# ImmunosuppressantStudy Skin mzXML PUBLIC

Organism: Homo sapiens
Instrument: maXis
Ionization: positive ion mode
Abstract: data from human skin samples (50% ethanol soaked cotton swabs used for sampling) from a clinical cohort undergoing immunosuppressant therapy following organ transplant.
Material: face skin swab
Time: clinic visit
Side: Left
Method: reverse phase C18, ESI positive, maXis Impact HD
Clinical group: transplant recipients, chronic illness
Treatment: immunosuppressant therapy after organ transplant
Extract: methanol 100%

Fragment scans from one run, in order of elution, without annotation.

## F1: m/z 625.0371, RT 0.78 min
peak_mz | Abund
289.942 | 20
331.954 | 36
351.960 | 23
393.969 | 52
413.975 | 30
415.973 | 33
455.988 | 35
475.993 | 45
477.989 | 86
540.005 | 156
541.008 | 34
558.016 | 72
622.029 | 999
623.031 | 327

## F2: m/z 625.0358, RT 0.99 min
peak_mz | Abund
331.954 | 24
351.960 | 26
393.971 | 60
413.975 | 33
415.971 | 23
455.987 | 37
475.994 | 39
477.989 | 78
540.006 | 145
541.008 | 42
558.016 | 55
622.029 | 999
623.031 | 348

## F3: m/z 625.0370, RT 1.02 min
peak_mz | Abund
331.954 | 22
393.970 | 39
413.977 | 31
415.973 | 37
455.987 | 41
475.993 | 51
477.989 | 78
540.006 | 184
541.009 | 47
558.018 | 54
622.029 | 999
623.031 | 351

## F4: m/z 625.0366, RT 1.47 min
peak_mz | Abund
331.953 | 28
351.960 | 21
393.971 | 50
413.975 | 26
415.973 | 23
455.987 | 43
475.992 | 61
477.989 | 78
540.006 | 156
541.008 | 40
558.015 | 52
622.028 | 999
623.031 | 371

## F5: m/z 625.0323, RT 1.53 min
peak_mz | Abund
331.954 | 24
393.969 | 50
413.975 | 33
415.970 | 26
455.986 | 39
475.994 | 43
477.990 | 58
540.006 | 136
541.009 | 36
558.016 | 66
622.028 | 999
623.031 | 373

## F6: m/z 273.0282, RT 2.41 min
peak_mz | Abund
80.051 | 58
92.051 | 349
93.055 | 64
93.071 | 30
96.044 | 33
108.045 | 999
109.048 | 102
110.059 | 75
110.080 | 37
111.084 | 31
116.018 | 33
116.031 | 47
117.979 | 29
127.077 | 37
133.098 | 30
135.081 | 48
141.059 | 34
143.086 | 38
148.084 | 37
156.013 | 246
157.016 | 97
158.010 | 31
164.084 | 30
169.065 | 31
177.134 | 29
201.010 | 31
218.923 | 31
223.210 | 32

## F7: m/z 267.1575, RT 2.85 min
peak_mz | Abund
91.055 | 250
116.060 | 162
129.070 | 293
131.048 | 214
131.089 | 246
141.072 | 152
142.080 | 250
143.086 | 152
144.057 | 175
145.065 | 269
157.062 | 189
158.077 | 175
159.082 | 235
160.083 | 144
161.097 | 158
170.075 | 196
171.084 | 264
173.058 | 241
187.075 | 289
189.092 | 210
191.071 | 179
203.073 | 244
204.077 | 200
216.073 | 189
231.110 | 142
249.115 | 279
249.144 | 302
267.157 | 999

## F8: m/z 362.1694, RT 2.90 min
peak_mz | Abund
91.056 | 114
97.028 | 112
107.052 | 119
109.065 | 97
121.066 | 121
123.081 | 171
129.071 | 135
142.026 | 129
147.041 | 157
161.062 | 193
167.071 | 256
174.068 | 104
181.050 | 999
182.049 | 157
185.058 | 93
189.092 | 161
199.058 | 129
223.072 | 167
225.092 | 222
251.066 | 112
256.107 | 108
258.123 | 95
283.093 | 125
283.130 | 161
284.097 | 110
287.086 | 133
297.113 | 97
302.118 | 114

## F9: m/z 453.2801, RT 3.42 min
peak_mz | Abund
95.090 | 84
98.987 | 46
121.103 | 53
132.914 | 43
135.080 | 49
135.116 | 43
147.041 | 47
175.072 | 50
181.051 | 54
191.115 | 50
207.141 | 46
212.164 | 45
227.083 | 45
236.074 | 49
251.128 | 56
253.133 | 50
255.031 | 49
260.052 | 46
269.167 | 71
297.091 | 56
321.165 | 47
344.164 | 45
349.210 | 52
393.219 | 64
433.215 | 50
435.261 | 83
451.263 | 456
453.281 | 999

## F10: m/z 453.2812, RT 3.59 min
peak_mz | Abund
95.049 | 59
109.065 | 77
137.058 | 53
137.101 | 66
142.095 | 91
153.093 | 76
165.094 | 69
170.107 | 57
178.145 | 67
205.011 | 56
205.099 | 67
205.121 | 75
221.085 | 64
247.139 | 76
251.124 | 76
283.158 | 57
293.198 | 67
310.113 | 63
335.185 | 60
339.140 | 56
377.183 | 75
379.163 | 56
415.241 | 59
420.269 | 56
435.261 | 57
436.276 | 73
451.264 | 472
453.281 | 999

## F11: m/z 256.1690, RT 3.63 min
peak_mz | Abund
95.087 | 53
121.062 | 40
128.061 | 67
129.070 | 42
131.088 | 57
144.055 | 41
152.039 | 36
152.063 | 455
153.063 | 65
159.031 | 42
162.052 | 45
165.046 | 70
165.071 | 373
166.078 | 153
167.087 | 999
168.090 | 64
170.058 | 36
177.120 | 38
179.022 | 50
184.995 | 47
245.037 | 44

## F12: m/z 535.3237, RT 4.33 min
peak_mz | Abund
95.052 | 65
125.091 | 62
171.127 | 65
181.043 | 67
207.135 | 69
211.075 | 62
227.126 | 69
231.143 | 75
242.113 | 67
261.124 | 63
263.176 | 62
265.143 | 89
292.163 | 74
293.178 | 62
295.193 | 72
309.167 | 125
319.192 | 108
387.204 | 75
417.192 | 72
419.248 | 72
437.241 | 65
475.262 | 63
477.282 | 130
499.184 | 75
517.326 | 69
518.319 | 81
533.307 | 218
535.322 | 999

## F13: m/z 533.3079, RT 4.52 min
peak_mz | Abund
109.103 | 213
135.080 | 237
137.060 | 393
145.098 | 185
153.066 | 189
174.133 | 180
193.088 | 223
218.125 | 180
263.056 | 185
263.121 | 185
265.144 | 327
277.140 | 246
291.155 | 199
293.139 | 180
309.175 | 208
333.212 | 260
351.218 | 237
391.166 | 246
393.223 | 270
416.250 | 185
417.217 | 199
419.202 | 270
419.244 | 189
473.283 | 237
477.281 | 241
531.247 | 185
531.295 | 488
533.311 | 999

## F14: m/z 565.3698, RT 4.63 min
peak_mz | Abund
145.026 | 131
159.111 | 117
163.078 | 82
167.048 | 82
177.055 | 99
178.081 | 89
209.118 | 128
217.089 | 124
251.127 | 243
263.134 | 82
265.143 | 165
267.158 | 211
327.117 | 87
332.949 | 85
335.184 | 115
337.152 | 80
349.209 | 80
351.153 | 87
408.246 | 89
419.239 | 82
447.267 | 117
449.300 | 142
505.309 | 128
527.330 | 82
562.339 | 94
563.276 | 80
563.357 | 674
565.370 | 999

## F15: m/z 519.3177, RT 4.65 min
peak_mz | Abund
80.055 | 500
95.051 | 451
107.089 | 999
125.060 | 646
141.090 | 524
143.106 | 755
145.062 | 609
148.111 | 451
168.121 | 487
189.113 | 999
190.123 | 572
213.113 | 585
228.135 | 475
245.136 | 451
283.151 | 463
333.169 | 621
361.161 | 609
373.215 | 597
387.242 | 792
403.248 | 585
417.259 | 572
461.269 | 804
465.290 | 475
501.316 | 974
503.315 | 500
516.291 | 512
517.235 | 707
517.293 | 609

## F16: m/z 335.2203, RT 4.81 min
peak_mz | Abund
105.072 | 77
107.087 | 66
122.102 | 82
123.132 | 79
133.100 | 66
148.122 | 82
163.111 | 79
203.111 | 106
213.053 | 55
217.065 | 82
291.155 | 132
307.195 | 85
317.203 | 164
335.218 | 999

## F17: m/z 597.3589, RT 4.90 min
peak_mz | Abund
121.105 | 83
127.077 | 89
138.102 | 94
143.110 | 83
153.090 | 134
164.081 | 83
167.071 | 80
167.111 | 89
189.126 | 89
209.112 | 177
210.132 | 92
222.141 | 87
227.129 | 107
242.106 | 85
250.138 | 103
265.142 | 89
280.267 | 94
283.151 | 92
377.199 | 92
397.258 | 89
409.183 | 185
409.268 | 112
437.267 | 103
483.264 | 98
528.556 | 83
579.310 | 96
595.339 | 351
597.359 | 999

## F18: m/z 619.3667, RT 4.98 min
peak_mz | Abund
97.102 | 49
227.128 | 79
269.937 | 81
272.933 | 46
274.930 | 51
289.943 | 96
290.931 | 47
291.939 | 69
329.958 | 72
331.953 | 180
351.960 | 97
353.956 | 55
373.968 | 75
391.973 | 53
393.971 | 280
395.962 | 89
413.975 | 230
415.975 | 199
455.985 | 239
457.984 | 71
475.994 | 333
476.999 | 46
477.989 | 371
478.982 | 49
540.006 | 999
541.007 | 115
558.016 | 399
617.360 | 51

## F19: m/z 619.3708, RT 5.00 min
peak_mz | Abund
125.990 | 46
227.130 | 62
287.948 | 59
289.944 | 49
290.929 | 59
291.940 | 46
309.952 | 56
311.946 | 46
331.952 | 97
333.949 | 42
349.965 | 41
351.960 | 85
393.971 | 157
395.966 | 42
411.977 | 34
413.974 | 99
415.973 | 129
455.987 | 183
457.983 | 69
475.995 | 197
477.989 | 373
478.975 | 43
539.944 | 33
540.005 | 999
541.008 | 119
558.015 | 266
617.354 | 43
619.370 | 54

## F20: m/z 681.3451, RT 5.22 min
peak_mz | Abund
107.084 | 144
149.100 | 117
173.133 | 139
209.158 | 223
213.112 | 112
219.137 | 106
227.129 | 223
250.107 | 120
267.119 | 270
267.163 | 139
279.164 | 117
281.198 | 101
335.220 | 212
359.244 | 103
360.234 | 174
369.232 | 117
393.227 | 136
408.308 | 133
417.213 | 131
437.217 | 196
463.267 | 114
493.176 | 131
493.240 | 245
494.244 | 207
678.407 | 147
679.330 | 199
679.450 | 152
681.345 | 999

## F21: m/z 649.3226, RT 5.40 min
peak_mz | Abund
109.101 | 159
125.099 | 154
142.095 | 107
149.060 | 140
152.087 | 121
158.101 | 107
161.100 | 115
163.110 | 135
183.106 | 121
183.153 | 102
184.073 | 112
189.110 | 115
190.113 | 102
201.152 | 239
212.097 | 110
222.087 | 151
227.132 | 198
231.178 | 110
245.134 | 137
249.110 | 140
263.189 | 107
394.172 | 112
461.218 | 115
487.297 | 121
646.397 | 214
647.325 | 145
647.408 | 225
649.318 | 999

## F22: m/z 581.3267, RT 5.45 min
peak_mz | Abund
107.090 | 82
109.104 | 86
123.046 | 91
141.094 | 93
159.126 | 77
163.154 | 84
189.117 | 135
195.098 | 184
205.127 | 89
235.127 | 84
245.141 | 91
253.136 | 117
267.157 | 126
326.174 | 84
363.217 | 89
379.202 | 89
381.719 | 86
393.224 | 164
394.229 | 97
409.219 | 188
410.220 | 133
421.216 | 197
421.266 | 80
551.799 | 93
565.348 | 113
578.334 | 84
579.338 | 217
581.326 | 999

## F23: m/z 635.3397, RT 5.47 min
peak_mz | Abund
107.087 | 80
149.096 | 56
162.064 | 48
171.096 | 72
189.110 | 52
223.131 | 51
227.130 | 156
228.130 | 55
245.139 | 65
249.110 | 341
250.114 | 129
267.154 | 50
295.152 | 50
307.148 | 47
335.183 | 52
397.225 | 48
409.221 | 95
411.236 | 48
447.234 | 148
448.234 | 56
464.225 | 60
475.232 | 187
476.239 | 47
477.247 | 63
599.353 | 46
633.351 | 95
633.363 | 111
635.339 | 999

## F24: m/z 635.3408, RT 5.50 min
peak_mz | Abund
107.090 | 99
125.096 | 110
143.072 | 159
153.090 | 120
177.132 | 136
207.135 | 159
209.121 | 99
210.121 | 107
221.088 | 123
227.130 | 222
241.145 | 196
249.108 | 305
289.137 | 138
301.187 | 112
352.243 | 99
393.223 | 112
397.219 | 156
411.233 | 151
415.234 | 117
425.227 | 104
429.244 | 141
433.214 | 110
447.236 | 240
448.231 | 159
475.231 | 222
633.356 | 300
633.408 | 209
635.339 | 999

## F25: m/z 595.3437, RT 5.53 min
peak_mz | Abund
123.117 | 122
125.096 | 171
126.100 | 102
159.116 | 122
161.052 | 91
163.110 | 85
165.085 | 118
187.132 | 118
189.108 | 100
190.125 | 87
191.106 | 174
199.095 | 87
214.119 | 96
225.119 | 80
227.126 | 109
228.132 | 89
235.139 | 80
275.127 | 100
337.236 | 87
349.209 | 80
351.179 | 102
407.241 | 249
408.246 | 98
409.216 | 194
421.223 | 102
435.233 | 211
593.354 | 222
595.343 | 999

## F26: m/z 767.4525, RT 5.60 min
peak_mz | Abund
109.065 | 104
123.078 | 104
123.115 | 64
153.092 | 84
184.076 | 115
189.113 | 73
190.119 | 88
211.098 | 80
227.129 | 151
245.138 | 88
353.229 | 96
397.217 | 84
415.248 | 65
421.252 | 69
437.212 | 105
493.243 | 80
511.344 | 75
561.334 | 67
571.336 | 86
577.351 | 105
579.351 | 132
593.340 | 104
649.349 | 69
749.450 | 84
764.438 | 76
765.366 | 102
765.430 | 349
767.449 | 999

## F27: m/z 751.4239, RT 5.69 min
peak_mz | Abund
119.061 | 119
127.077 | 92
184.072 | 108
191.106 | 133
199.140 | 89
203.145 | 96
211.130 | 94
227.128 | 167
255.101 | 92
273.135 | 89
297.088 | 92
299.130 | 85
305.136 | 85
309.178 | 89
351.212 | 190
353.201 | 119
387.241 | 167
409.178 | 101
423.202 | 126
441.243 | 94
455.254 | 85
519.301 | 87
640.121 | 99
691.388 | 89
748.382 | 108
749.402 | 263
749.447 | 181
751.424 | 999

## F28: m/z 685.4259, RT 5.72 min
peak_mz | Abund
79.055 | 93
83.048 | 78
99.045 | 78
107.092 | 122
111.048 | 89
111.081 | 126
121.099 | 80
123.081 | 100
125.098 | 115
133.099 | 104
159.117 | 93
199.096 | 167
200.125 | 91
205.040 | 91
221.097 | 80
227.128 | 141
267.105 | 85
299.158 | 80
315.148 | 100
317.211 | 87
409.221 | 82
447.301 | 80
475.227 | 93
495.331 | 111
639.354 | 80
683.336 | 80
683.407 | 211
685.429 | 999

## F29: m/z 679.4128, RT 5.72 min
peak_mz | Abund
93.069 | 90
138.109 | 73
145.062 | 71
151.114 | 96
163.110 | 88
169.084 | 95
176.081 | 68
184.075 | 103
189.117 | 83
191.104 | 86
205.119 | 105
207.102 | 96
213.113 | 73
227.133 | 143
241.042 | 80
253.146 | 83
279.177 | 70
331.179 | 113
349.210 | 93
397.224 | 90
417.290 | 78
458.267 | 73
489.264 | 96
491.317 | 121
494.330 | 78
676.395 | 81
677.358 | 256
679.416 | 999

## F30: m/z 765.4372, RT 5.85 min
peak_mz | Abund
125.097 | 141
133.103 | 50
137.135 | 53
145.109 | 51
153.093 | 66
175.111 | 73
189.115 | 102
204.137 | 50
209.080 | 51
209.118 | 62
227.127 | 61
275.198 | 68
305.215 | 64
331.186 | 58
341.219 | 55
349.193 | 70
351.211 | 85
397.224 | 60
401.234 | 58
415.229 | 51
437.213 | 100
521.291 | 57
577.335 | 165
614.885 | 58
619.306 | 69
762.395 | 60
763.422 | 141
765.437 | 999

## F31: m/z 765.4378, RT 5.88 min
peak_mz | Abund
111.080 | 165
135.080 | 109
151.114 | 136
163.113 | 165
173.099 | 107
181.123 | 128
182.060 | 107
183.102 | 160
184.077 | 133
205.126 | 125
211.098 | 149
223.135 | 125
227.129 | 509
228.130 | 115
277.213 | 125
307.188 | 144
333.218 | 133
350.202 | 130
351.173 | 133
413.224 | 168
557.380 | 120
559.356 | 112
577.336 | 226
579.344 | 149
604.368 | 123
763.411 | 362
763.484 | 189
765.435 | 999

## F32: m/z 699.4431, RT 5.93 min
peak_mz | Abund
95.086 | 39
99.045 | 31
109.101 | 60
121.103 | 67
125.099 | 31
137.100 | 32
171.103 | 33
173.131 | 57
179.108 | 30
189.126 | 39
215.133 | 31
219.139 | 31
227.127 | 86
245.136 | 33
259.128 | 38
269.148 | 31
278.183 | 30
281.130 | 31
331.185 | 38
371.163 | 31
387.276 | 32
423.239 | 31
511.333 | 33
569.391 | 32
601.366 | 33
696.415 | 47
697.422 | 85
699.443 | 999

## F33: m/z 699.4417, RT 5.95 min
peak_mz | Abund
99.039 | 42
107.078 | 56
121.106 | 46
125.095 | 43
127.061 | 40
145.099 | 70
151.079 | 38
213.114 | 41
225.112 | 52
227.127 | 98
253.177 | 40
257.243 | 39
309.259 | 39
313.270 | 58
315.233 | 44
339.153 | 45
369.221 | 44
387.330 | 43
393.259 | 49
401.227 | 46
416.226 | 40
605.427 | 74
679.440 | 48
680.486 | 47
696.343 | 58
696.392 | 69
697.420 | 110
699.444 | 999

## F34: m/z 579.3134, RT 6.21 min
peak_mz | Abund
93.069 | 73
95.993 | 98
99.083 | 112
109.066 | 79
136.090 | 71
139.114 | 81
163.116 | 129
169.085 | 67
171.115 | 98
179.109 | 79
189.109 | 69
209.076 | 171
213.116 | 75
230.176 | 67
261.150 | 69
266.079 | 77
335.219 | 67
337.190 | 92
367.257 | 85
369.219 | 108
371.235 | 112
391.209 | 154
393.231 | 189
435.201 | 198
533.340 | 67
576.318 | 108
577.338 | 433
579.314 | 999

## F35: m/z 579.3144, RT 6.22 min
peak_mz | Abund
97.067 | 74
123.044 | 103
141.128 | 70
185.090 | 74
191.184 | 76
193.126 | 74
197.147 | 74
199.113 | 118
205.159 | 72
223.139 | 78
225.117 | 70
245.143 | 70
265.144 | 70
269.141 | 74
330.341 | 78
333.196 | 70
370.002 | 70
391.209 | 252
392.214 | 76
399.247 | 70
435.187 | 76
472.106 | 70
486.739 | 70
563.351 | 74
576.318 | 93
577.255 | 83
577.338 | 182
579.313 | 999

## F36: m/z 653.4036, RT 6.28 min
peak_mz | Abund
107.087 | 63
125.096 | 190
127.122 | 71
133.102 | 96
157.105 | 61
180.101 | 63
184.071 | 63
185.091 | 75
205.166 | 64
227.129 | 98
245.154 | 79
291.190 | 63
305.201 | 67
353.236 | 92
369.234 | 120
381.229 | 72
399.237 | 71
400.246 | 63
597.397 | 79
609.356 | 320
610.358 | 124
619.273 | 69
619.416 | 64
650.400 | 67
651.340 | 82
651.388 | 95
651.441 | 135
653.403 | 999

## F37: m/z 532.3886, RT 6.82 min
peak_mz | Abund
93.035 | 65
95.051 | 74
95.086 | 76
98.112 | 72
109.098 | 63
111.064 | 67
126.102 | 90
137.100 | 72
149.135 | 74
159.120 | 61
165.095 | 76
167.111 | 82
187.117 | 78
203.159 | 67
245.143 | 72
247.130 | 102
261.145 | 114
277.135 | 106
315.184 | 63
321.236 | 65
351.212 | 65
412.678 | 80
416.287 | 72
423.149 | 80
451.326 | 72
473.227 | 82
489.317 | 84
532.389 | 999

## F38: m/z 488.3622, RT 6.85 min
peak_mz | Abund
93.066 | 112
95.089 | 105
109.105 | 119
119.079 | 112
123.077 | 101
123.118 | 126
137.099 | 123
141.057 | 119
161.134 | 112
175.075 | 108
189.095 | 105
217.144 | 112
247.143 | 130
283.178 | 112
341.300 | 115
435.324 | 115
449.211 | 115
469.095 | 115
488.365 | 999

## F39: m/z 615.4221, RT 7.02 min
peak_mz | Abund
107.085 | 84
113.097 | 65
140.070 | 69
147.111 | 63
150.109 | 65
151.097 | 63
151.119 | 65
162.059 | 69
163.113 | 71
163.146 | 63
167.146 | 63
177.052 | 63
179.112 | 75
183.085 | 67
187.111 | 63
199.112 | 69
203.052 | 120
205.177 | 69
216.189 | 65
217.121 | 75
283.247 | 63
322.191 | 67
347.219 | 67
455.347 | 86
502.358 | 114
595.277 | 65
613.383 | 63
615.423 | 999

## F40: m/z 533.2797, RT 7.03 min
peak_mz | Abund
104.933 | 61
105.074 | 65
110.032 | 65
119.090 | 69
148.009 | 65
149.142 | 63
151.078 | 79
164.068 | 63
165.052 | 81
165.095 | 67
167.105 | 65
179.111 | 65
189.174 | 61
201.170 | 77
203.092 | 92
233.117 | 169
234.122 | 71
235.127 | 111
236.132 | 77
319.226 | 123
321.240 | 165
361.267 | 63
389.250 | 69
433.163 | 86
447.176 | 111
448.169 | 63
531.364 | 167
533.277 | 999

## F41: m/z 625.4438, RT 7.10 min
peak_mz | Abund
173.098 | 21
215.145 | 25
227.145 | 23
247.938 | 22
287.948 | 24
291.937 | 22
331.954 | 25
393.970 | 44
395.331 | 21
413.979 | 45
415.975 | 24
437.337 | 33
455.985 | 28
457.984 | 26
475.995 | 76
477.986 | 88
540.006 | 176
541.008 | 58
558.016 | 49
559.024 | 40
622.029 | 999
623.031 | 368

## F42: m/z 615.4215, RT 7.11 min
peak_mz | Abund
95.086 | 54
107.088 | 49
122.105 | 46
125.094 | 43
145.109 | 38
153.086 | 45
165.088 | 45
197.132 | 41
207.140 | 45
215.098 | 41
235.133 | 38
254.110 | 39
263.125 | 39
267.103 | 59
267.175 | 41
284.114 | 40
285.092 | 44
286.173 | 50
307.258 | 43
315.119 | 43
316.182 | 39
357.273 | 63
391.193 | 51
393.232 | 40
396.366 | 54
425.338 | 60
613.418 | 85
615.423 | 999

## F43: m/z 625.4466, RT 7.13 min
peak_mz | Abund
119.085 | 22
125.990 | 36
189.163 | 23
199.146 | 21
215.140 | 21
227.143 | 22
229.157 | 28
290.930 | 21
311.943 | 24
331.955 | 29
352.948 | 21
393.974 | 31
413.981 | 24
415.973 | 43
437.339 | 44
455.989 | 58
457.987 | 22
475.991 | 39
477.988 | 69
478.992 | 24
540.006 | 115
541.009 | 38
558.017 | 65
559.029 | 30
622.029 | 999
623.031 | 415

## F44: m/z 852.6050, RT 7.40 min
peak_mz | Abund
81.073 | 30
107.086 | 30
117.102 | 30
163.146 | 30
165.093 | 29
167.106 | 32
174.096 | 30
184.081 | 29
209.161 | 38
213.090 | 32
215.142 | 43
227.129 | 46
277.220 | 32
331.173 | 38
351.183 | 39
369.267 | 32
501.323 | 36
506.357 | 37
519.318 | 32
567.312 | 34
589.483 | 39
637.414 | 37
832.647 | 39
849.522 | 42
849.602 | 77
850.472 | 30
850.578 | 84
852.610 | 999

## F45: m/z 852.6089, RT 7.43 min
peak_mz | Abund
117.094 | 23
165.075 | 13
173.154 | 21
174.157 | 17
175.163 | 22
184.075 | 13
195.120 | 14
195.139 | 16
211.046 | 12
225.179 | 13
261.235 | 13
267.116 | 12
306.975 | 12
319.288 | 14
339.228 | 13
370.228 | 12
396.255 | 12
403.254 | 12
430.311 | 12
485.369 | 19
521.336 | 13
532.488 | 14
583.394 | 17
623.330 | 13
738.970 | 12
848.663 | 15
850.541 | 30
852.607 | 999

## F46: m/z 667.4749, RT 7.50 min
peak_mz | Abund
90.064 | 83
117.094 | 83
119.072 | 85
133.088 | 87
137.131 | 108
142.135 | 80
147.109 | 90
151.151 | 129
171.098 | 135
177.112 | 96
179.101 | 85
184.074 | 999
185.074 | 117
197.127 | 94
199.129 | 126
206.202 | 96
214.077 | 83
233.122 | 78
239.155 | 78
265.154 | 85
289.165 | 99
323.225 | 90
347.251 | 108
363.143 | 80
369.228 | 96
647.422 | 80
665.446 | 262
665.496 | 179

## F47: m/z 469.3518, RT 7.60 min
peak_mz | Abund
79.068 | 415
95.087 | 376
111.084 | 480
126.053 | 389
127.075 | 389
129.056 | 999
133.102 | 389
137.137 | 389
147.119 | 337
157.087 | 285
163.105 | 298
165.051 | 480
165.124 | 389
175.080 | 389
175.098 | 688
186.048 | 428
213.169 | 506
244.174 | 402
265.096 | 441
281.111 | 441
296.210 | 415
302.990 | 428
303.121 | 415
466.317 | 376
466.821 | 818
467.331 | 337
469.350 | 869

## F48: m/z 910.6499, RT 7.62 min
peak_mz | Abund
115.114 | 13
116.118 | 16
117.090 | 11
135.079 | 9
173.153 | 15
175.159 | 13
177.136 | 9
179.117 | 10
205.122 | 9
227.123 | 9
232.200 | 10
350.171 | 12
355.168 | 9
411.204 | 12
424.236 | 9
437.247 | 10
479.509 | 9
481.276 | 9
489.331 | 10
509.345 | 11
521.342 | 13
523.357 | 9
538.381 | 9
907.428 | 9
907.520 | 11
907.593 | 13
908.827 | 9
910.649 | 999

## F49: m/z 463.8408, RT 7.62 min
peak_mz | Abund
91.076 | 419
115.117 | 513
166.095 | 432
171.080 | 364
173.154 | 580
191.112 | 580
217.162 | 688
217.200 | 419
222.135 | 419
237.163 | 391
273.013 | 432
274.255 | 459
289.146 | 540
293.215 | 419
303.186 | 594
311.220 | 999
334.969 | 500
346.155 | 500
369.254 | 716
374.293 | 500
387.244 | 419
411.329 | 391
427.310 | 472
429.283 | 378
430.303 | 554
434.294 | 554
445.284 | 432
461.363 | 405

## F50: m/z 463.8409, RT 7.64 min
peak_mz | Abund
81.060 | 500
91.054 | 450
93.071 | 487
105.074 | 562
107.090 | 437
115.122 | 425
117.093 | 400
118.096 | 487
123.077 | 437
161.090 | 475
169.163 | 412
183.085 | 425
185.087 | 475
187.152 | 387
219.132 | 450
233.175 | 749
275.140 | 387
279.178 | 412
285.223 | 425
311.223 | 612
312.227 | 462
365.246 | 387
369.263 | 999
387.270 | 575
399.226 | 462
427.305 | 974
429.275 | 587
448.367 | 437

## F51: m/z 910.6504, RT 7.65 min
peak_mz | Abund
115.111 | 12
173.154 | 24
524.359 | 9
906.685 | 16
907.573 | 11
907.694 | 9
908.539 | 11
908.637 | 11
910.650 | 999
